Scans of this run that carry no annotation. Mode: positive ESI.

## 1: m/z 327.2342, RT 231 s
67.0584, 0.06
85.0324, 0.06
107.0904, 0.05
109.1066, 1.00
127.1182, 0.27
144.1092, 0.11

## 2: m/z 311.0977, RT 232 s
85.0327, 0.21
92.0540, 0.22
108.0498, 0.41
121.1072, 0.07
125.0651, 0.05
149.1040, 0.13
154.0693, 0.11
155.0768, 0.09
156.0197, 0.42
156.0849, 1.00
157.0875, 0.07
167.1155, 0.23
173.0671, 0.09
218.0343, 0.08
230.0921, 0.06
245.1159, 0.14
251.1412, 0.09
311.0980, 0.18

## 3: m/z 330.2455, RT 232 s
67.0580, 0.07
85.0329, 0.06
105.0390, 0.14
109.1067, 1.00
110.1102, 0.06
127.1182, 0.32
144.1091, 0.11
149.0676, 0.53
271.1691, 0.05
330.2456, 0.41

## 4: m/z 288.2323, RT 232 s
85.0329, 1.00
86.0353, 0.06
95.0894, 0.05
105.0756, 0.06
107.0900, 0.06
109.0811, 0.34
123.0866, 0.07
125.1015, 0.06
133.1089, 0.05
135.0881, 0.05
141.0986, 0.15
144.1084, 0.15
145.1101, 0.06
149.1014, 0.06
150.1359, 0.08
151.0836, 0.10
169.0947, 0.33
209.0814, 0.05
229.1566, 0.16
246.2087, 0.19
286.1964, 0.07
288.2296, 0.14

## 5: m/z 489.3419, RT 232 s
89.0640, 0.68
114.0716, 0.59
123.0852, 0.21
125.1024, 0.40
133.0921, 1.00
135.0883, 0.25
135.1244, 0.29
153.0996, 0.26
155.1110, 0.21
159.1250, 0.24
165.1001, 0.26
177.1238, 0.33
183.1104, 0.22
209.1278, 0.28
231.1507, 0.22
249.1612, 0.21
267.1728, 0.30
277.1216, 0.28
277.1532, 0.24
279.1732, 0.28
303.1559, 0.26
487.2560, 0.24

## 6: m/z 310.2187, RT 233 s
85.0329, 0.75
92.0541, 0.26
93.0743, 0.09
108.0499, 0.46
121.1074, 0.19
125.0656, 0.08
127.0571, 0.05
141.0608, 0.06
144.1096, 0.09
149.1042, 0.36
154.0697, 0.13
155.0770, 0.09
156.0197, 0.38
156.0851, 1.00
157.0877, 0.08
167.1159, 0.66
168.1196, 0.06
173.0676, 0.11
218.0344, 0.07
245.1164, 0.11
251.1421, 0.27
310.2195, 0.20

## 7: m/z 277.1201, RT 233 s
81.0762, 0.07
95.0909, 0.07
105.0757, 0.07
107.0553, 0.13
107.0915, 0.12
117.0754, 0.07
119.0893, 0.14
121.0723, 0.07
123.0869, 0.08
131.0922, 0.09
133.1048, 0.08
135.0868, 0.10
135.1223, 0.10
137.1032, 0.25
147.0877, 0.07
147.1249, 0.07
149.1026, 0.12
159.1246, 0.13
165.1001, 0.73
209.0809, 0.14
211.0862, 0.08
277.1202, 1.00

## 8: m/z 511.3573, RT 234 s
73.0322, 0.05
80.0581, 0.06
87.0482, 0.07
89.0641, 0.64
102.0730, 0.15
114.0719, 0.17
124.0872, 0.16
131.0774, 0.05
133.0928, 1.00
134.0965, 0.09
144.0846, 0.08
146.1014, 0.07
153.0986, 0.04
155.1084, 0.12
165.0996, 0.26
177.1216, 0.43
178.1251, 0.06
181.0597, 0.09
221.1519, 0.12
267.1714, 0.07
508.2896, 0.06
509.3002, 0.37

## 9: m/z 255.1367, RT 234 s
91.0595, 0.05
95.0911, 0.11
105.0391, 0.86
106.0430, 0.06
114.0720, 0.08
119.0905, 0.06
123.0856, 0.07
133.1073, 0.05
141.0985, 0.06
149.0673, 1.00
150.0714, 0.09
151.0837, 0.08
151.1309, 0.20
152.1338, 0.06
155.1183, 0.04
163.0854, 0.08
169.0948, 0.08
179.0805, 0.05
194.1761, 0.09
222.1725, 0.29
223.1735, 0.05

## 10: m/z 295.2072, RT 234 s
81.0740, 0.38
93.0745, 0.37
95.0904, 0.48
99.0483, 0.47
105.0749, 0.58
107.0547, 0.36
107.0912, 0.77
109.0695, 0.45
109.1068, 0.42
119.0907, 0.55
123.0873, 0.84
125.0681, 0.39
133.1077, 0.46
137.1041, 0.45
147.1260, 0.60
149.1038, 0.67
159.1246, 0.34
163.0846, 0.36
167.1167, 0.37
215.0349, 0.62
276.2116, 1.00
293.1870, 0.34

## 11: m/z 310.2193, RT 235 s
79.0589, 0.06
81.0745, 0.11
85.0331, 1.00
93.0748, 0.05
105.0754, 0.07
121.1075, 0.06
131.0925, 0.05
144.1098, 0.13
147.0886, 0.06
149.1042, 0.08
157.0583, 0.12
251.1419, 0.07
310.2191, 0.16

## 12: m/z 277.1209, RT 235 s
81.0748, 0.07
95.0904, 0.12
97.0705, 0.12
105.0381, 0.12
105.0748, 0.08
107.0545, 0.19
107.0926, 0.11
109.0705, 0.10
119.0901, 0.09
121.0714, 0.08
125.0674, 0.10
131.0897, 0.08
133.1059, 0.07
135.0875, 0.10
137.1018, 0.10
143.0913, 0.08
145.0733, 0.08
145.1078, 0.09
149.1048, 0.08
159.0943, 0.11
165.0996, 0.33
277.1200, 1.00

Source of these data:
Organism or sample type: Homo sapiens
MS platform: impact
Clinical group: type 1 diabetes
Extract: methanol-water (1:1)
Material: feces
Method: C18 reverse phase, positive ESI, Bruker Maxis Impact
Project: SEED Grants - - Fecal
